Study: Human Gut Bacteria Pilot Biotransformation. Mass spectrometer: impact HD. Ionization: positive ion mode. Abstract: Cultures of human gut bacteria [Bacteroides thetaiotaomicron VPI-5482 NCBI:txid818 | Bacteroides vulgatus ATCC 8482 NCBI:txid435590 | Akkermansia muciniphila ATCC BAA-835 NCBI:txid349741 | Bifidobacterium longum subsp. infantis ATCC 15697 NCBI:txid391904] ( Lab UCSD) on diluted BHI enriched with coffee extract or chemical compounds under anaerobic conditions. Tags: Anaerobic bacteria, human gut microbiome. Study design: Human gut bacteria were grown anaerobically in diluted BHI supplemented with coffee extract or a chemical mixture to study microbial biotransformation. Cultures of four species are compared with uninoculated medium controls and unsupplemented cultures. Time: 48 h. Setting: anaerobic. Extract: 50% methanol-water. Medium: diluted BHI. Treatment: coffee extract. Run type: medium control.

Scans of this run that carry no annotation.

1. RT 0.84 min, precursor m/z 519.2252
215.1133 : 1.000
259.0722 : 0.685
188.0422 : 0.490
197.1002 : 0.406
241.0601 : 0.312
243.1119 : 0.304
102.0096 : 0.213
148.0252 : 0.188
83.9954 : 0.143
216.1159 : 0.133
130.0105 : 0.126
205.0681 : 0.116
277.0841 : 0.115
225.1006 : 0.113
86.0472 : 0.111
189.0435 : 0.075
260.0738 : 0.069
129.0263 : 0.055

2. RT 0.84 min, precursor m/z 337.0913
215.9591 : 1.000
197.9463 : 0.769
179.9330 : 0.372
101.9049 : 0.292
119.9190 : 0.222
137.9334 : 0.154
194.9720 : 0.098
98.9297 : 0.082
241.1088 : 0.076
217.9567 : 0.072
116.9438 : 0.061
292.9694 : 0.059
130.0112 : 0.057
155.9474 : 0.057
83.9949 : 0.054
198.9529 : 0.053
176.9581 : 0.049
212.9853 : 0.049

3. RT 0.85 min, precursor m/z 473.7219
143.0807 : 1.000
388.6653 : 0.724
129.0619 : 0.568
299.1567 : 0.422
177.0566 : 0.298
86.0472 : 0.220
86.0102 : 0.208
171.0822 : 0.190
186.0945 : 0.190
337.1473 : 0.165
302.0839 : 0.143
231.0731 : 0.138
317.1659 : 0.132
229.0947 : 0.127
379.6565 : 0.125
351.1514 : 0.120
460.1636 : 0.118
149.0251 : 0.117

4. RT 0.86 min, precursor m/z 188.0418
118.0238 : 1.000
143.0365 : 1.000
115.0121 : 0.363
144.0435 : 0.335
142.0285 : 0.295
146.0251 : 0.288
91.0067 : 0.225
117.0176 : 0.152
170.0294 : 0.110
116.0155 : 0.096
119.0261 : 0.095
155.0262 : 0.076
120.9685 : 0.052
145.0434 : 0.048
147.0290 : 0.041
162.9870 : 0.039
141.0221 : 0.039
138.9798 : 0.031

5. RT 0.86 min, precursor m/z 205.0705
118.0234 : 1.000
146.0242 : 0.849
143.0364 : 0.470
144.0441 : 0.413
132.0421 : 0.297
142.0283 : 0.269
115.0121 : 0.222
170.0285 : 0.174
117.0170 : 0.171
130.0262 : 0.161
159.0576 : 0.143
91.0064 : 0.105
188.0414 : 0.103
119.0266 : 0.081
147.0271 : 0.055
155.0267 : 0.035
116.0168 : 0.033
133.0457 : 0.032

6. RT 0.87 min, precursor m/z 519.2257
215.1132 : 1.000
259.0732 : 0.779
197.1003 : 0.537
188.0414 : 0.411
241.0597 : 0.334
86.0468 : 0.163
130.0114 : 0.161
216.1182 : 0.156
83.9951 : 0.143
148.0246 : 0.133
102.0096 : 0.131
243.1105 : 0.125
337.0923 : 0.108
277.0845 : 0.100
170.0875 : 0.095
260.0745 : 0.094
519.2274 : 0.085
213.0607 : 0.083

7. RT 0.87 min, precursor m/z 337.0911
215.9597 : 1.000
197.9472 : 0.851
101.9050 : 0.447
179.9332 : 0.410
119.9198 : 0.188
98.9303 : 0.136
292.9695 : 0.102
137.9337 : 0.098
337.0954 : 0.081
155.9479 : 0.079
257.9583 : 0.078
182.9218 : 0.077
198.9504 : 0.072
194.9724 : 0.069
258.1356 : 0.066
200.9343 : 0.053
217.9596 : 0.053
286.1288 : 0.053

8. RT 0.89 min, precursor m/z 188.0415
118.0234 : 1.000
143.0358 : 0.899
115.0116 : 0.471
91.0061 : 0.366
146.0238 : 0.317
142.0273 : 0.309
144.0441 : 0.266
117.0150 : 0.212
119.0262 : 0.103
138.9803 : 0.102
147.0273 : 0.073
70.0108 : 0.066
170.0290 : 0.065
116.0256 : 0.060
162.9841 : 0.058
124.9722 : 0.054
103.0098 : 0.048
120.0420 : 0.048

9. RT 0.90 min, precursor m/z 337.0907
215.9595 : 1.000
197.9465 : 0.997
101.9050 : 0.496
179.9333 : 0.454
119.9199 : 0.203
98.9299 : 0.135
137.9332 : 0.132
198.9573 : 0.074
155.9483 : 0.072
258.1358 : 0.071
257.9568 : 0.071
337.0924 : 0.068
292.9637 : 0.066
199.9407 : 0.065
116.9430 : 0.062
275.9714 : 0.054
134.9594 : 0.047
83.9942 : 0.047

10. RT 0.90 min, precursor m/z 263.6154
110.0279 : 1.000
227.0897 : 0.388
83.9955 : 0.284
143.0814 : 0.125
86.0469 : 0.087
200.9901 : 0.077
166.0278 : 0.075
111.0315 : 0.073
209.0791 : 0.070
181.0775 : 0.060
234.0984 : 0.045
182.9765 : 0.043
185.9631 : 0.043
138.0297 : 0.043
156.0426 : 0.041
223.1307 : 0.039
102.0115 : 0.034
83.0115 : 0.032

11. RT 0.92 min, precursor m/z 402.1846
148.0243 : 1.000
373.1619 : 0.710
84.0305 : 0.647
129.0642 : 0.637
70.0114 : 0.543
240.1139 : 0.520
235.0702 : 0.511
187.0796 : 0.438
130.0100 : 0.422
102.0097 : 0.392
332.1314 : 0.385
83.9961 : 0.343
258.1225 : 0.291
356.1386 : 0.261
217.0563 : 0.260
185.0638 : 0.256
327.1519 : 0.255
355.1529 : 0.247

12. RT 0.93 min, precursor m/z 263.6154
110.0281 : 1.000
227.0894 : 0.440
83.9950 : 0.339
200.9892 : 0.188
143.0836 : 0.116
111.0303 : 0.096
182.9779 : 0.086
86.0466 : 0.084
156.0426 : 0.084
166.0291 : 0.077
209.0781 : 0.073
203.9648 : 0.067
181.0777 : 0.059
98.9294 : 0.049
178.1050 : 0.045
102.0107 : 0.043
228.0931 : 0.042
102.9253 : 0.041

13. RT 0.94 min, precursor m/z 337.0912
215.9595 : 1.000
197.9469 : 0.849
101.9049 : 0.479
179.9337 : 0.398
119.9202 : 0.157
137.9341 : 0.148
116.9432 : 0.095
292.9692 : 0.088
120.0389 : 0.080
98.9295 : 0.078
257.9601 : 0.071
182.9227 : 0.059
194.9738 : 0.058
199.9456 : 0.048
176.9596 : 0.047
134.9574 : 0.045
217.9561 : 0.045
198.9547 : 0.042

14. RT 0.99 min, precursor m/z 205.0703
118.0238 : 1.000
146.0238 : 0.861
144.0442 : 0.501
143.0363 : 0.480
132.0417 : 0.307
142.0288 : 0.211
130.0266 : 0.191
115.0121 : 0.168
159.0592 : 0.128
170.0309 : 0.119
117.0161 : 0.112
188.0419 : 0.093
162.9851 : 0.083
119.0259 : 0.082
91.0069 : 0.078
180.9960 : 0.077
147.0270 : 0.071
145.0473 : 0.070

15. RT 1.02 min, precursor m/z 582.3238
129.0633 : 1.000
582.3249 : 0.525
215.1142 : 0.446
240.1123 : 0.189
343.2215 : 0.096
130.0667 : 0.095
351.1545 : 0.091
216.1173 : 0.088
465.2411 : 0.087
368.1805 : 0.069
84.0313 : 0.069
240.0737 : 0.052
129.0258 : 0.045
70.0121 : 0.039

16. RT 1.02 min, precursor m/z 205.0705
146.0240 : 1.000
118.0235 : 0.715
143.0367 : 0.523
132.0417 : 0.472
144.0448 : 0.411
170.0288 : 0.242
142.0284 : 0.239
159.0603 : 0.229
117.0139 : 0.213
188.0412 : 0.208
130.0256 : 0.178
115.0118 : 0.173
180.9993 : 0.149
162.9854 : 0.143
160.9671 : 0.126
145.0498 : 0.103
119.0278 : 0.094
91.0056 : 0.082

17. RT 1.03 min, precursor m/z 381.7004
136.0383 : 1.000
215.1138 : 0.248
129.0633 : 0.210
239.1263 : 0.128
181.0670 : 0.105
147.0085 : 0.097
240.1145 : 0.074
91.0065 : 0.070
129.0280 : 0.063
216.1163 : 0.060
137.0424 : 0.055
70.0110 : 0.052
222.9427 : 0.052
239.0903 : 0.049
257.1424 : 0.047
119.0090 : 0.044
110.0280 : 0.043
84.0311 : 0.043

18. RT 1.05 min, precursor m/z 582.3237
129.0630 : 1.000
215.1129 : 0.511
582.3248 : 0.413
240.1111 : 0.167
343.2195 : 0.101
351.1561 : 0.075
84.0319 : 0.073
130.0650 : 0.069
368.1803 : 0.058
465.2435 : 0.056
212.0748 : 0.047
129.0265 : 0.044
240.0788 : 0.041
187.0795 : 0.035
216.1166 : 0.032
454.2209 : 0.032
254.1289 : 0.031
195.0520 : 0.031

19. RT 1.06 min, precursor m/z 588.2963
285.1019 : 1.000
187.0781 : 0.670
303.1132 : 0.631
202.0554 : 0.556
384.1769 : 0.275
268.0765 : 0.123
286.1022 : 0.114
259.0852 : 0.095
402.1873 : 0.079
185.0265 : 0.076
304.1180 : 0.068
188.0818 : 0.067
374.1952 : 0.065
275.1172 : 0.065
356.1829 : 0.057
257.1079 : 0.054
385.1581 : 0.053
203.0560 : 0.052

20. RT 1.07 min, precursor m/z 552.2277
203.0748 : 1.000
136.0375 : 0.957
204.0770 : 0.182
187.0437 : 0.155
159.0411 : 0.151
70.0121 : 0.079
337.0939 : 0.073
185.0608 : 0.065
352.9241 : 0.058
160.0486 : 0.054
385.7023 : 0.050
115.0528 : 0.047
298.0975 : 0.047
213.1002 : 0.047

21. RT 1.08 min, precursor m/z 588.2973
285.1013 : 1.000
303.1143 : 0.878
187.0784 : 0.673
202.0545 : 0.483
384.1772 : 0.279
304.1155 : 0.168
257.1035 : 0.162
286.0998 : 0.147
259.0849 : 0.123
268.0720 : 0.120
356.1790 : 0.106
558.0142 : 0.102
275.1173 : 0.099
203.0625 : 0.092
188.0822 : 0.092
240.0771 : 0.075
402.1920 : 0.072
374.1940 : 0.069

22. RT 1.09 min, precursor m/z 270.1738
211.1176 : 1.000
183.1200 : 0.772
210.9460 : 0.586
148.9362 : 0.445
98.0137 : 0.342
192.9320 : 0.341
166.9506 : 0.217
138.0909 : 0.194
141.0650 : 0.187
150.9308 : 0.186
195.9203 : 0.163
132.9199 : 0.135
177.9089 : 0.120
270.1744 : 0.119
168.9257 : 0.115
166.0879 : 0.101
86.0484 : 0.095
208.9502 : 0.094

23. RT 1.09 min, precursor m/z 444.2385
244.1065 : 1.000
147.0404 : 0.582
173.0964 : 0.313
230.0899 : 0.305
130.0109 : 0.188
70.0117 : 0.187
245.1105 : 0.180
227.0801 : 0.148
86.0469 : 0.099
213.0615 : 0.075
201.0959 : 0.053
129.0653 : 0.042
131.0164 : 0.038
231.0931 : 0.036
174.1025 : 0.030

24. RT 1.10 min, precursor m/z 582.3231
129.0631 : 1.000
582.3214 : 0.499
215.1134 : 0.396
240.1102 : 0.155
351.1549 : 0.152
454.2254 : 0.117
343.2214 : 0.114
465.2451 : 0.100
155.0494 : 0.090
216.1210 : 0.086
337.0877 : 0.083
195.0477 : 0.082
558.0147 : 0.075
240.0731 : 0.073
212.0784 : 0.070
130.0633 : 0.069
368.1765 : 0.068
84.0293 : 0.060

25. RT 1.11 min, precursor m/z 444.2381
244.1070 : 1.000
147.0407 : 0.504
230.0902 : 0.269
173.0966 : 0.249
130.0105 : 0.135
70.0121 : 0.118
245.1097 : 0.112
227.0770 : 0.106
185.1338 : 0.070
86.0470 : 0.067
201.0952 : 0.052
128.0693 : 0.031

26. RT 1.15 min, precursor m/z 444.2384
244.1069 : 1.000
147.0404 : 0.532
230.0901 : 0.289
173.0975 : 0.203
245.1102 : 0.183
130.0112 : 0.160
70.0116 : 0.157
86.0469 : 0.138
227.0786 : 0.118
213.0622 : 0.072
246.1154 : 0.048
231.0941 : 0.047
185.1347 : 0.042
174.1003 : 0.036
129.0630 : 0.035
136.9342 : 0.030
171.0434 : 0.030

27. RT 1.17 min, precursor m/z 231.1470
72.0280 : 1.000
150.9324 : 0.614
148.9372 : 0.428
132.9193 : 0.347
166.9501 : 0.331
86.0482 : 0.213
210.9483 : 0.151
168.9476 : 0.145
142.9189 : 0.138
192.9327 : 0.121
104.9885 : 0.093
195.9199 : 0.091
70.8885 : 0.091
116.0287 : 0.088
132.0666 : 0.087
149.9403 : 0.084
170.9292 : 0.075
155.9008 : 0.063

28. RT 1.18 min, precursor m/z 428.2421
244.1072 : 1.000
147.0401 : 0.540
157.0999 : 0.176
245.1100 : 0.146
130.0109 : 0.136
70.0115 : 0.096
227.0798 : 0.065
86.0478 : 0.065
148.0411 : 0.041
185.1012 : 0.036

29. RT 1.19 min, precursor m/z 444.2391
244.1071 : 1.000
147.0408 : 0.509
230.0893 : 0.330
130.0114 : 0.293
173.0970 : 0.234
227.0800 : 0.145
70.0110 : 0.122
116.0260 : 0.092
129.0630 : 0.090
245.1057 : 0.081
154.9483 : 0.076
197.0970 : 0.073
243.1144 : 0.065
86.0471 : 0.060
172.9666 : 0.057
58.9041 : 0.055
369.0006 : 0.054
171.0511 : 0.054

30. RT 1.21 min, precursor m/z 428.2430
244.1071 : 1.000
147.0404 : 0.592
130.0113 : 0.178
157.0994 : 0.171
245.1107 : 0.119
227.0791 : 0.114
86.0469 : 0.088
70.0121 : 0.086
148.0433 : 0.046
158.1040 : 0.035
149.0245 : 0.033

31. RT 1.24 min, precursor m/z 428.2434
244.1079 : 1.000
147.0404 : 0.641
245.1122 : 0.142
157.1006 : 0.138
130.0110 : 0.129
227.0786 : 0.110
86.0476 : 0.102
149.0238 : 0.094
148.0432 : 0.076
127.0483 : 0.069
70.0112 : 0.057
194.9662 : 0.047
83.9946 : 0.042
230.9652 : 0.035
171.0414 : 0.033
246.1132 : 0.032
175.0886 : 0.030

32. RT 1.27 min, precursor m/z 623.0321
623.0320 : 1.000
540.0031 : 0.896
477.9826 : 0.351
558.0131 : 0.325
475.9884 : 0.222
455.9794 : 0.178
393.9604 : 0.177
415.9656 : 0.131
413.9676 : 0.121
541.0052 : 0.090
331.9386 : 0.083
351.9472 : 0.077
289.9268 : 0.059
457.9773 : 0.052
559.0177 : 0.051
353.9403 : 0.040
373.9499 : 0.040
333.9357 : 0.037

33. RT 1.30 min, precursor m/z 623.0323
623.0319 : 1.000
540.0029 : 0.819
477.9841 : 0.337
558.0139 : 0.286
475.9874 : 0.188
393.9600 : 0.185
455.9792 : 0.167
415.9656 : 0.117
413.9688 : 0.104
541.0045 : 0.090
351.9481 : 0.074
331.9398 : 0.070
289.9243 : 0.060
457.9763 : 0.051
353.9416 : 0.039

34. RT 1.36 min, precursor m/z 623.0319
623.0324 : 1.000
540.0035 : 0.776
477.9844 : 0.306
558.0148 : 0.247
393.9612 : 0.159
475.9885 : 0.157
455.9815 : 0.127
415.9655 : 0.106
413.9686 : 0.102
541.0059 : 0.092
331.9402 : 0.078
351.9471 : 0.072
457.9782 : 0.045
353.9427 : 0.044
289.9285 : 0.044
559.0208 : 0.041
287.9297 : 0.034
291.9202 : 0.034

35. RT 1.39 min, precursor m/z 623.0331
623.0327 : 1.000
540.0038 : 0.813
477.9842 : 0.343
558.0144 : 0.314
475.9895 : 0.184
393.9612 : 0.171
455.9818 : 0.167
413.9668 : 0.102
331.9408 : 0.101
541.0079 : 0.098
415.9631 : 0.090
351.9469 : 0.053
289.9264 : 0.046
457.9777 : 0.045
353.9431 : 0.044
291.9205 : 0.038

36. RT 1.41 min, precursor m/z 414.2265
244.1067 : 1.000
147.0412 : 0.670
143.0824 : 0.218
130.0105 : 0.214
227.0796 : 0.152
292.9700 : 0.114
245.1117 : 0.105
70.0122 : 0.081
215.9601 : 0.067
86.0485 : 0.065
197.9487 : 0.064
274.9552 : 0.050
115.0441 : 0.050
148.0442 : 0.042
293.9684 : 0.040
337.0921 : 0.038
275.9698 : 0.035
246.1100 : 0.034

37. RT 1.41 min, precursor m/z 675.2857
332.1313 : 1.000
245.0542 : 0.238
185.0630 : 0.226
235.0697 : 0.165
365.1240 : 0.165
333.1366 : 0.163
344.1299 : 0.126
337.0929 : 0.086
431.2053 : 0.071
72.0257 : 0.060
83.9941 : 0.059
217.0544 : 0.052
227.0420 : 0.051
314.1143 : 0.051
334.1240 : 0.043
675.2762 : 0.041
203.0737 : 0.040
338.0880 : 0.039

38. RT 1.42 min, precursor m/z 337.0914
197.9467 : 1.000
215.9595 : 0.976
101.9054 : 0.438
179.9339 : 0.430
119.9189 : 0.250
257.9566 : 0.153
337.0906 : 0.142
137.9331 : 0.123
98.9290 : 0.118
116.9445 : 0.114
292.9716 : 0.104
155.9495 : 0.093
275.9698 : 0.082
199.9450 : 0.072
217.9556 : 0.067
194.9697 : 0.061
200.9359 : 0.056
110.0288 : 0.053

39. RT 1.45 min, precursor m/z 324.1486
272.1164 : 1.000
186.8982 : 0.727
188.8959 : 0.198
200.1214 : 0.198
168.8848 : 0.196
246.9112 : 0.180
210.0642 : 0.173
83.9941 : 0.144
86.0472 : 0.141
248.9050 : 0.123
244.1203 : 0.115
255.0898 : 0.106
187.8979 : 0.101
273.1225 : 0.098
110.0279 : 0.097
70.0121 : 0.095
229.1303 : 0.086
166.0531 : 0.080

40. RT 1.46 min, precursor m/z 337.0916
215.9597 : 1.000
197.9472 : 0.839
179.9330 : 0.442
101.9050 : 0.423
119.9193 : 0.219
292.9696 : 0.171
116.9435 : 0.108
337.0892 : 0.099
155.9464 : 0.095
98.9292 : 0.094
137.9341 : 0.090
257.9573 : 0.079
275.9682 : 0.073
217.9582 : 0.072
199.9463 : 0.051
274.9561 : 0.051
198.9557 : 0.050
194.9726 : 0.039

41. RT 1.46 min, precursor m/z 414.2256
244.1068 : 1.000
147.0404 : 0.747
143.0825 : 0.296
292.9653 : 0.215
130.0112 : 0.199
215.9583 : 0.174
227.0779 : 0.171
70.0108 : 0.136
245.1089 : 0.120
86.0474 : 0.099
274.9546 : 0.074
337.0985 : 0.074
179.9355 : 0.072
101.9059 : 0.065
148.0417 : 0.064
275.9734 : 0.058
294.9408 : 0.057
116.9446 : 0.051

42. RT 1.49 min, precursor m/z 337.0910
197.9469 : 1.000
215.9592 : 0.994
101.9043 : 0.532
179.9337 : 0.450
119.9196 : 0.336
292.9676 : 0.149
337.0919 : 0.124
155.9472 : 0.118
98.9295 : 0.100
275.9666 : 0.080
116.9443 : 0.076
199.9418 : 0.072
257.9586 : 0.067
137.9327 : 0.065
120.0419 : 0.053
198.9508 : 0.045
216.9626 : 0.045
217.9533 : 0.040

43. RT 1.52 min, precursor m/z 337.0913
197.9469 : 1.000
215.9597 : 0.948
179.9329 : 0.479
101.9046 : 0.432
292.9687 : 0.169
137.9329 : 0.140
119.9188 : 0.132
98.9300 : 0.130
198.9519 : 0.100
194.9747 : 0.088
337.0891 : 0.084
155.9453 : 0.060
217.9595 : 0.059
257.9567 : 0.056
116.9427 : 0.053
274.9588 : 0.053
134.9579 : 0.053
216.9596 : 0.047

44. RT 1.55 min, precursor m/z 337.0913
215.9590 : 1.000
197.9462 : 0.897
101.9053 : 0.515
179.9333 : 0.489
119.9197 : 0.246
292.9667 : 0.157
337.0896 : 0.146
155.9463 : 0.145
98.9294 : 0.114
120.0392 : 0.097
137.9352 : 0.077
194.9704 : 0.073
116.9427 : 0.062
164.9093 : 0.060
257.9560 : 0.058
134.9602 : 0.051
274.9595 : 0.048
200.9331 : 0.043

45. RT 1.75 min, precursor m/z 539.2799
155.0467 : 1.000
127.0464 : 0.843
539.2816 : 0.408
215.1144 : 0.383
482.2545 : 0.284
385.1969 : 0.274
272.1410 : 0.162
156.0476 : 0.103
483.2548 : 0.097
268.1105 : 0.087
70.0114 : 0.082
171.0434 : 0.074
325.1365 : 0.073
337.0880 : 0.061
169.1031 : 0.057
228.0716 : 0.057
261.1004 : 0.054
422.1880 : 0.052

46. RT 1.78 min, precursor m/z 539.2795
127.0463 : 1.000
155.0467 : 0.940
215.1151 : 0.683
539.2838 : 0.622
482.2547 : 0.492
385.1992 : 0.480
268.1104 : 0.213
325.1347 : 0.201
272.1440 : 0.130
171.0453 : 0.111
128.0500 : 0.104
156.0517 : 0.103
216.1179 : 0.099
422.2019 : 0.099
250.0957 : 0.098
483.2728 : 0.096
386.2044 : 0.093
169.1025 : 0.092

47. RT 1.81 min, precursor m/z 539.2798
155.0478 : 1.000
127.0465 : 0.744
215.1140 : 0.677
539.2812 : 0.449
385.1949 : 0.320
268.1080 : 0.250
325.1379 : 0.205
482.2599 : 0.200
250.1004 : 0.100
272.1424 : 0.084
216.1147 : 0.080
228.0733 : 0.073
483.2555 : 0.070
339.1896 : 0.070
128.0508 : 0.067
171.0465 : 0.060
422.1958 : 0.058
521.2642 : 0.056

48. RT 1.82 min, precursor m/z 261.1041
98.9300 : 1.000
116.9440 : 0.571
107.0053 : 0.408
134.9582 : 0.344
200.9910 : 0.296
136.0371 : 0.244
182.9769 : 0.202
185.9655 : 0.199
154.0387 : 0.109
152.9730 : 0.104
98.0145 : 0.095
194.9891 : 0.093
155.0455 : 0.087
167.9502 : 0.084
156.9945 : 0.079
158.9647 : 0.050
119.0063 : 0.047
113.0282 : 0.041

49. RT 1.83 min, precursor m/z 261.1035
98.9297 : 1.000
116.9441 : 0.711
107.0053 : 0.416
134.9581 : 0.368
200.9885 : 0.301
185.9639 : 0.288
136.0378 : 0.276
154.0390 : 0.256
152.9717 : 0.174
182.9756 : 0.154
155.0474 : 0.130
98.0144 : 0.128
156.9938 : 0.113
176.9746 : 0.095
167.9518 : 0.084
101.9050 : 0.072
194.9887 : 0.060
261.1039 : 0.055

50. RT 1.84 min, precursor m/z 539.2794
127.0471 : 1.000
155.0477 : 0.481
385.1971 : 0.447
215.1134 : 0.434
539.2820 : 0.254
325.1407 : 0.187
386.2031 : 0.147
268.1084 : 0.136
482.2534 : 0.136
156.0501 : 0.128
272.1419 : 0.107
339.1893 : 0.087
216.1185 : 0.086
128.0486 : 0.079
250.0926 : 0.078
228.0769 : 0.070
337.0883 : 0.065
273.1458 : 0.055

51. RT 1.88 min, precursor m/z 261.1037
98.9294 : 1.000
116.9440 : 0.649
134.9581 : 0.445
200.9896 : 0.320
152.9718 : 0.249
185.9637 : 0.227
182.9764 : 0.184
156.9927 : 0.161
176.9773 : 0.121
136.0395 : 0.071
107.0052 : 0.067
167.9529 : 0.057
158.9616 : 0.053
194.9919 : 0.053
101.9045 : 0.049
139.9686 : 0.046
138.9821 : 0.039

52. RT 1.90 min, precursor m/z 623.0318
623.0319 : 1.000
540.0028 : 0.716
477.9843 : 0.294
558.0141 : 0.256
475.9875 : 0.175
393.9602 : 0.138
455.9822 : 0.121
415.9638 : 0.106
413.9684 : 0.095
541.0059 : 0.081
331.9407 : 0.069
351.9469 : 0.068
457.9760 : 0.045
289.9270 : 0.042
291.9216 : 0.039
373.9524 : 0.034

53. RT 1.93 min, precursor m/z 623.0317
623.0309 : 1.000
540.0026 : 0.793
477.9850 : 0.288
558.0153 : 0.270
475.9872 : 0.171
393.9605 : 0.170
455.9803 : 0.152
415.9638 : 0.115
541.0027 : 0.114
413.9664 : 0.097
331.9394 : 0.093
351.9476 : 0.068
353.9424 : 0.049
289.9250 : 0.040
478.9825 : 0.038
373.9535 : 0.035
457.9735 : 0.034

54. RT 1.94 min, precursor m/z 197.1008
150.9339 : 1.000
132.9197 : 0.842
98.9299 : 0.526
116.9434 : 0.308
134.9581 : 0.207
154.0373 : 0.194
90.8993 : 0.165
142.9172 : 0.155
72.8851 : 0.142
138.0284 : 0.135
155.9404 : 0.132
168.9468 : 0.131
173.9526 : 0.115
70.9040 : 0.097
148.9343 : 0.093
108.9153 : 0.083
197.1019 : 0.082
184.0460 : 0.075

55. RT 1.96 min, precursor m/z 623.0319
623.0319 : 1.000
540.0036 : 0.804
477.9830 : 0.294
558.0139 : 0.285
475.9881 : 0.176
455.9799 : 0.137
393.9608 : 0.125
413.9685 : 0.099
415.9625 : 0.095
331.9394 : 0.084
541.0079 : 0.074
351.9450 : 0.056
457.9751 : 0.042

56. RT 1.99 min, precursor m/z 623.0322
623.0331 : 1.000
540.0034 : 0.781
477.9834 : 0.321
558.0137 : 0.270
393.9615 : 0.148
475.9892 : 0.145
455.9810 : 0.144
415.9642 : 0.109
541.0076 : 0.087
413.9682 : 0.085
331.9391 : 0.069
351.9467 : 0.062
457.9756 : 0.045
289.9267 : 0.042
559.0171 : 0.040
478.9862 : 0.038
353.9433 : 0.036

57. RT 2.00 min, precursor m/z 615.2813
247.0895 : 1.000
615.2797 : 0.260
369.1674 : 0.157
248.0925 : 0.151
240.1124 : 0.132
129.0634 : 0.106
351.1557 : 0.085
209.0644 : 0.078
150.0231 : 0.076
370.1662 : 0.056
249.0857 : 0.053
466.2224 : 0.048
358.1325 : 0.037
222.0959 : 0.034
195.0852 : 0.034
181.0671 : 0.032

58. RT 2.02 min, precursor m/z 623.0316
623.0315 : 1.000
540.0030 : 0.798
477.9847 : 0.342
558.0146 : 0.283
393.9613 : 0.183
475.9879 : 0.159
455.9807 : 0.152
415.9628 : 0.111
413.9677 : 0.091
541.0065 : 0.089
331.9393 : 0.081
351.9470 : 0.059
289.9262 : 0.051
457.9770 : 0.050
478.9832 : 0.043
353.9424 : 0.042

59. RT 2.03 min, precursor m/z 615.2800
247.0896 : 1.000
615.2805 : 0.302
369.1656 : 0.199
240.1116 : 0.184
248.0920 : 0.151
129.0629 : 0.107
351.1539 : 0.100
209.0670 : 0.074
150.0233 : 0.069
286.1204 : 0.065
222.0967 : 0.047
181.0682 : 0.045
249.0861 : 0.041
358.1309 : 0.041
376.1423 : 0.039
466.2227 : 0.039

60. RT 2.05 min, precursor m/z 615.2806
247.0891 : 1.000
615.2802 : 0.220
369.1655 : 0.188
240.1119 : 0.150
129.0627 : 0.132
248.0924 : 0.122
351.1528 : 0.102
150.0233 : 0.099
209.0664 : 0.084
222.0992 : 0.055
370.1681 : 0.051
249.0873 : 0.044
286.1212 : 0.037
181.0670 : 0.035
376.1448 : 0.034
70.0112 : 0.033
358.1302 : 0.031

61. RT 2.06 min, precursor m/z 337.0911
215.9588 : 1.000
197.9480 : 0.888
101.9044 : 0.462
179.9336 : 0.424
274.9573 : 0.145
292.9702 : 0.134
119.9193 : 0.132
120.0392 : 0.113
137.9331 : 0.104
337.0903 : 0.092
116.9434 : 0.088
134.9594 : 0.085
176.9574 : 0.068
217.9573 : 0.068
257.9563 : 0.066
235.0655 : 0.063
98.9313 : 0.062
198.9538 : 0.052

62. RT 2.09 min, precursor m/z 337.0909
197.9466 : 1.000
215.9598 : 0.691
101.9046 : 0.411
179.9334 : 0.323
119.9187 : 0.175
292.9659 : 0.139
98.9281 : 0.130
120.0385 : 0.129
274.9566 : 0.121
137.9327 : 0.105
155.9470 : 0.101
116.9436 : 0.093
337.0915 : 0.091
275.9705 : 0.083
198.9539 : 0.066
200.9325 : 0.056
194.9730 : 0.050
134.9564 : 0.049

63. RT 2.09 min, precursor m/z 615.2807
247.0900 : 1.000
615.2790 : 0.274
369.1649 : 0.187
351.1531 : 0.110
240.1129 : 0.104
150.0236 : 0.088
209.0647 : 0.081
222.0986 : 0.078
248.0895 : 0.073
129.0628 : 0.062
286.1203 : 0.061
70.0112 : 0.050
376.1424 : 0.050
195.0847 : 0.047
466.2227 : 0.041
370.1691 : 0.040
249.0876 : 0.038
358.1367 : 0.036

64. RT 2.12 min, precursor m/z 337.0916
197.9465 : 1.000
215.9593 : 0.907
101.9046 : 0.400
179.9344 : 0.268
292.9691 : 0.243
119.9188 : 0.200
337.0925 : 0.189
137.9334 : 0.162
120.0390 : 0.114
98.9293 : 0.107
116.9445 : 0.101
275.9686 : 0.081
155.9478 : 0.068
274.9546 : 0.062
198.9626 : 0.060
257.9594 : 0.059
194.9726 : 0.057
235.0569 : 0.050

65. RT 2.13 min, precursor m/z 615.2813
247.0897 : 1.000
615.2825 : 0.238
369.1642 : 0.190
351.1557 : 0.146
240.1094 : 0.127
129.0625 : 0.095
248.0930 : 0.087
286.1245 : 0.081
222.0965 : 0.080
358.1313 : 0.069
150.0251 : 0.063
181.0659 : 0.054
466.2248 : 0.049
376.1435 : 0.048
241.1153 : 0.044
438.2262 : 0.034
209.0668 : 0.034
341.1697 : 0.032

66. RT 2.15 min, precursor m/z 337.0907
215.9599 : 1.000
197.9468 : 0.788
179.9340 : 0.432
101.9048 : 0.375
119.9190 : 0.238
337.0919 : 0.202
292.9688 : 0.160
98.9290 : 0.153
155.9479 : 0.125
137.9323 : 0.120
120.0408 : 0.103
110.0281 : 0.081
194.9720 : 0.081
274.9528 : 0.078
198.9500 : 0.063
116.9434 : 0.059
257.9581 : 0.059
217.9577 : 0.057

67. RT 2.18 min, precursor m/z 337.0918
215.9597 : 1.000
197.9468 : 0.788
101.9044 : 0.538
179.9343 : 0.420
119.9190 : 0.226
292.9675 : 0.175
98.9299 : 0.162
137.9347 : 0.129
120.0390 : 0.128
116.9448 : 0.122
337.0910 : 0.109
194.9703 : 0.099
256.9424 : 0.085
198.9530 : 0.084
199.9439 : 0.074
110.0282 : 0.071
216.9630 : 0.066
175.0878 : 0.057

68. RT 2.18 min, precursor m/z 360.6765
110.0276 : 1.000
129.0623 : 0.876
116.0286 : 0.478
176.0890 : 0.339
226.0936 : 0.260
235.0952 : 0.228
84.0308 : 0.188
86.0488 : 0.167
163.0433 : 0.147
166.0300 : 0.147
83.9945 : 0.146
253.1067 : 0.146
360.6752 : 0.144
289.1395 : 0.143
292.9672 : 0.138
156.0428 : 0.133
70.0113 : 0.132
244.1065 : 0.124

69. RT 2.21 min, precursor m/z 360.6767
110.0284 : 1.000
129.0632 : 0.790
116.0290 : 0.693
176.0885 : 0.274
70.0118 : 0.180
84.0313 : 0.173
156.0431 : 0.150
226.0936 : 0.138
289.1425 : 0.129
235.0961 : 0.120
337.1378 : 0.110
83.9949 : 0.102
166.0293 : 0.100
86.0468 : 0.097
251.1298 : 0.094
130.0656 : 0.085
253.1078 : 0.084
207.1239 : 0.083

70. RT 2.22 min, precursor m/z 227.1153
227.1136 : 1.000
86.0108 : 0.703
136.0744 : 0.326
114.0135 : 0.285
170.0393 : 0.257
199.1149 : 0.230
114.0493 : 0.228
67.9953 : 0.181
153.1060 : 0.144
86.0487 : 0.108
143.0480 : 0.106
225.0999 : 0.094
87.0152 : 0.089
181.0001 : 0.076
137.0751 : 0.075
158.9421 : 0.071
138.9452 : 0.057
171.8723 : 0.056

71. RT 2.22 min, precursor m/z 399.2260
286.1337 : 1.000
399.2254 : 0.698
209.0670 : 0.409
268.1218 : 0.182
287.1358 : 0.172
271.1588 : 0.145
110.0280 : 0.144
251.0924 : 0.135
86.0478 : 0.134
181.0667 : 0.112
115.0443 : 0.110
240.1229 : 0.108
227.0777 : 0.097
226.0965 : 0.091
112.0424 : 0.089
120.0403 : 0.086
116.0282 : 0.072
70.0108 : 0.070

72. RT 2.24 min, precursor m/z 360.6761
110.0278 : 1.000
129.0629 : 0.715
116.0283 : 0.502
176.0871 : 0.215
84.0315 : 0.207
70.0112 : 0.164
226.0929 : 0.131
235.0964 : 0.108
253.1097 : 0.107
251.1283 : 0.106
289.1416 : 0.105
156.0423 : 0.101
337.1381 : 0.098
223.1307 : 0.097
86.0475 : 0.089
181.0306 : 0.085
166.0282 : 0.082
360.6774 : 0.080

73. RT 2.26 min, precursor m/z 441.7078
110.0279 : 1.000
416.2173 : 0.836
127.0469 : 0.555
155.0472 : 0.499
86.0113 : 0.400
171.0462 : 0.381
244.1062 : 0.328
86.0471 : 0.318
175.0876 : 0.249
399.1915 : 0.245
116.0294 : 0.226
70.0109 : 0.223
417.2194 : 0.221
143.0458 : 0.220
303.1592 : 0.215
129.0627 : 0.151
417.1671 : 0.149
399.6839 : 0.139

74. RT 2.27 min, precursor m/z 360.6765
110.0279 : 1.000
129.0634 : 0.870
116.0283 : 0.541
84.0308 : 0.240
156.0435 : 0.229
70.0127 : 0.178
226.0924 : 0.177
176.0890 : 0.165
235.0965 : 0.136
166.0299 : 0.125
289.1415 : 0.124
104.9903 : 0.115
253.1082 : 0.101
355.1509 : 0.099
83.9955 : 0.094
251.1275 : 0.094
86.0473 : 0.092
360.6779 : 0.082
